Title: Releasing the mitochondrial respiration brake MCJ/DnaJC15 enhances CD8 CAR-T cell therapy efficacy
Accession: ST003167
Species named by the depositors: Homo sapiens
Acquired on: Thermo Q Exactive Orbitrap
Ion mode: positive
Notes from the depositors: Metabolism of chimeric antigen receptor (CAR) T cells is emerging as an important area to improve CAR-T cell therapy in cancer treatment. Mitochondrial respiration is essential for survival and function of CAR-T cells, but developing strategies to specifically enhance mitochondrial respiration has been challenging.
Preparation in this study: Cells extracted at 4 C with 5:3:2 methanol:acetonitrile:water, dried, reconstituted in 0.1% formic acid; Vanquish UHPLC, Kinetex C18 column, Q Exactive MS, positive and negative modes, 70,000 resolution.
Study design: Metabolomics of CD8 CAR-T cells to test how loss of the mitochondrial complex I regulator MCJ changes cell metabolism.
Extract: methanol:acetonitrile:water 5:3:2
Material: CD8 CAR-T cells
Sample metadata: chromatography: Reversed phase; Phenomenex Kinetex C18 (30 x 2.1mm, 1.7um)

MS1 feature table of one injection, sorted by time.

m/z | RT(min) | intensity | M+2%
394.353 | 0.86 | 1.4e5 | -
355.282 | 0.86 | 1.2e5 | -
482.405 | 0.86 | 1.0e5 | -
377.326 | 0.86 | 7.1e4 | -
399.308 | 0.86 | 6.2e4 | -
415.282 | 0.86 | 5.4e4 | -
371.256 | 0.86 | 5.0e4 | -
443.334 | 0.86 | 4.8e4 | -
450.378 | 0.86 | 3.0e4 | -
459.308 | 0.86 | 2.6e4 | -
311.256 | 0.86 | 2.4e4 | -
503.334 | 0.86 | 1.9e4 | -
195.123 | 0.87 | 7.2e4 | -
350.326 | 0.87 | 3.2e4 | -
378.357 | 0.87 | 2.7e4 | -
648.629 | 0.87 | 2.7e4 | -
333.300 | 0.87 | 2.4e4 | -
356.352 | 0.87 | 2.2e4 | -
670.611 | 0.87 | 2.2e4 | -
378.266 | 0.87 | 2.1e4 | -
617.511 | 0.87 | 1.8e4 | -
618.515 | 0.87 | 1.7e4 | -
320.882 | 0.87 | 1.6e4 | -
374.244 | 0.87 | 1.6e4 | -
315.004 | 0.87 | 1.5e4 | -
763.603 | 0.87 | 1.5e4 | -
633.485 | 0.87 | 1.4e4 | -
790.626 | 0.87 | 1.4e4 | -
659.502 | 0.87 | 1.2e4 | -
464.911 | 0.87 | 9.3e3 | -
102.128 | 0.88 | 1.8e5 | -
168.933 | 0.88 | 9.9e4 | -
118.086 | 0.88 | 9.5e4 | -
152.959 | 0.88 | 9.4e4 | -
146.974 | 0.88 | 7.6e4 | -
115.086 | 0.88 | 6.0e4 | -
186.923 | 0.88 | 5.1e4 | -
123.092 | 0.88 | 4.8e4 | -
174.938 | 0.88 | 4.8e4 | -
206.886 | 0.88 | 4.5e4 | -
154.975 | 0.88 | 4.1e4 | -
236.921 | 0.88 | 3.1e4 | -
124.923 | 0.88 | 3.1e4 | -
114.893 | 0.88 | 2.7e4 | -
96.922 | 0.88 | 2.6e4 | -
115.123 | 0.88 | 2.2e4 | -
758.222 | 0.88 | 2.1e4 | -
166.951 | 0.88 | 1.8e4 | -
181.026 | 0.88 | 1.4e4 | -
217.062 | 0.88 | 1.4e4 | -
354.336 | 0.88 | 1.3e4 | -
130.159 | 0.88 | 1.3e4 | -
185.107 | 0.88 | 1.1e4 | -
160.133 | 0.88 | 1.1e4 | -
177.033 | 0.88 | 1.1e4 | -
192.138 | 0.88 | 9.9e3 | -
135.003 | 0.89 | 1.4e5 | -
90.977 | 0.89 | 1.2e5 | -
121.966 | 0.89 | 1.2e5 | -
173.071 | 0.89 | 1.0e5 | -
121.076 | 0.89 | 1.0e5 | -
161.071 | 0.89 | 5.9e4 | -
496.420 | 0.89 | 5.6e4 | -
170.071 | 0.89 | 5.1e4 | -
123.964 | 0.89 | 4.9e4 | -
170.949 | 0.89 | 3.9e4 | -
139.087 | 0.89 | 3.7e4 | -
540.447 | 0.89 | 3.6e4 | -
314.183 | 0.89 | 3.6e4 | -
135.092 | 0.89 | 3.3e4 | -
122.096 | 0.89 | 2.8e4 | -
179.118 | 0.89 | 2.8e4 | -
510.783 | 0.89 | 2.0e4 | -
163.004 | 0.89 | 2.0e4 | -
197.071 | 0.89 | 2.0e4 | -
136.112 | 0.89 | 1.9e4 | -
183.092 | 0.89 | 1.9e4 | -
157.076 | 0.89 | 1.8e4 | -
119.060 | 0.89 | 1.8e4 | -
177.102 | 0.89 | 1.8e4 | -
172.087 | 0.89 | 1.8e4 | -
165.114 | 0.89 | 1.5e4 | -
437.193 | 0.89 | 1.3e4 | -
693.613 | 0.89 | 1.3e4 | -
313.273 | 0.89 | 1.3e4 | -
330.157 | 0.89 | 2.2e5 | -
421.317 | 0.89 | 2.1e5 | -
105.042 | 0.89 | 2.1e5 | -
258.899 | 0.89 | 2.1e5 | -
242.925 | 0.89 | 2.0e5 | -
147.977 | 0.89 | 1.7e5 | -
274.873 | 0.89 | 1.7e5 | -
146.974 | 0.89 | 1.5e5 | -
194.154 | 0.89 | 1.5e5 | -
113.107 | 0.89 | 1.4e5 | -
184.907 | 0.89 | 1.3e5 | -
156.042 | 0.89 | 1.3e5 | -
151.061 | 0.89 | 1.3e5 | -
111.092 | 0.89 | 1.3e5 | -
101.071 | 0.89 | 1.1e5 | -
124.087 | 0.89 | 1.1e5 | -
146.975 | 0.89 | 1.1e5 | -
86.096 | 0.89 | 1.1e5 | -
233.078 | 0.89 | 1.0e5 | -
531.407 | 0.89 | 1.0e5 | -
112.896 | 0.89 | 9.7e4 | -
482.312 | 0.89 | 9.5e4 | -
292.201 | 0.89 | 9.3e4 | -
553.389 | 0.89 | 9.1e4 | -
452.394 | 0.89 | 8.7e4 | -
102.091 | 0.89 | 8.4e4 | -
190.912 | 0.89 | 8.2e4 | -
153.139 | 0.89 | 7.9e4 | -
408.368 | 0.89 | 7.8e4 | -
273.167 | 0.89 | 7.8e4 | -
569.363 | 0.89 | 7.6e4 | -
137.046 | 0.89 | 7.5e4 | -
223.048 | 0.89 | 7.2e4 | -
141.139 | 0.89 | 6.9e4 | -
114.066 | 0.89 | 6.8e4 | -
132.003 | 0.89 | 6.8e4 | -
108.081 | 0.89 | 6.6e4 | -
235.913 | 0.89 | 6.5e4 | -
257.128 | 0.89 | 6.3e4 | -
449.348 | 0.89 | 6.3e4 | -
94.065 | 0.89 | 6.2e4 | -
328.321 | 0.89 | 5.9e4 | -
195.080 | 0.89 | 5.7e4 | -
88.112 | 0.89 | 5.6e4 | -
264.844 | 0.89 | 5.5e4 | -
97.076 | 0.89 | 5.5e4 | -
147.055 | 0.89 | 5.3e4 | -
147.091 | 0.89 | 5.3e4 | -
155.118 | 0.89 | 5.3e4 | -
169.076 | 0.89 | 5.2e4 | -
146.118 | 0.89 | 5.1e4 | -
279.059 | 0.89 | 5.1e4 | -
290.847 | 0.89 | 4.9e4 | -
304.300 | 0.89 | 4.8e4 | -
248.870 | 0.89 | 4.8e4 | -
261.130 | 0.89 | 4.8e4 | -
137.107 | 0.89 | 4.7e4 | -
478.835 | 0.89 | 4.7e4 | -
453.167 | 0.89 | 4.6e4 | -
139.123 | 0.89 | 4.6e4 | -
278.065 | 0.89 | 4.6e4 | -
470.312 | 0.89 | 4.5e4 | -
133.076 | 0.89 | 4.5e4 | -
141.103 | 0.89 | 4.4e4 | -
193.986 | 0.89 | 4.4e4 | -
175.087 | 0.89 | 4.4e4 | -
479.359 | 0.89 | 4.3e4 | -
140.068 | 0.89 | 4.3e4 | -
130.065 | 0.89 | 4.2e4 | -
131.962 | 0.89 | 4.1e4 | -
215.125 | 0.89 | 4.1e4 | -
412.199 | 0.89 | 4.1e4 | -
161.107 | 0.89 | 4.0e4 | -
157.133 | 0.89 | 3.9e4 | -
321.131 | 0.89 | 3.9e4 | -
150.128 | 0.89 | 3.9e4 | -
223.074 | 0.89 | 3.8e4 | -
153.102 | 0.89 | 3.8e4 | -
171.092 | 0.89 | 3.7e4 | -
252.894 | 0.89 | 3.7e4 | -
365.157 | 0.89 | 3.7e4 | -
146.971 | 0.89 | 3.7e4 | -
410.847 | 0.89 | 3.6e4 | -
394.874 | 0.89 | 3.6e4 | -
143.118 | 0.89 | 3.6e4 | -
129.102 | 0.89 | 3.6e4 | -
462.861 | 0.89 | 3.6e4 | -
155.154 | 0.89 | 3.5e4 | -
99.092 | 0.89 | 3.5e4 | -
268.868 | 0.89 | 3.4e4 | -
262.040 | 0.89 | 3.4e4 | -
221.032 | 0.89 | 3.4e4 | -
220.947 | 0.89 | 3.3e4 | -
129.138 | 0.89 | 3.3e4 | -
260.897 | 0.89 | 3.3e4 | -
316.087 | 0.89 | 3.3e4 | -
118.122 | 0.89 | 3.3e4 | -
245.056 | 0.89 | 3.1e4 | -
378.900 | 0.89 | 3.1e4 | -
276.871 | 0.89 | 3.1e4 | -
125.107 | 0.89 | 3.1e4 | -
184.181 | 0.89 | 3.1e4 | -
266.842 | 0.89 | 3.1e4 | -
150.977 | 0.89 | 3.1e4 | -
165.077 | 0.89 | 3.0e4 | -
630.618 | 0.89 | 3.0e4 | -
494.809 | 0.89 | 3.0e4 | -
298.347 | 0.89 | 2.9e4 | -
446.887 | 0.89 | 2.9e4 | -
163.087 | 0.89 | 2.9e4 | -
326.886 | 0.89 | 2.8e4 | -
331.209 | 0.89 | 2.8e4 | -
148.961 | 0.89 | 2.8e4 | -
162.103 | 0.89 | 2.8e4 | -
151.123 | 0.89 | 2.8e4 | -
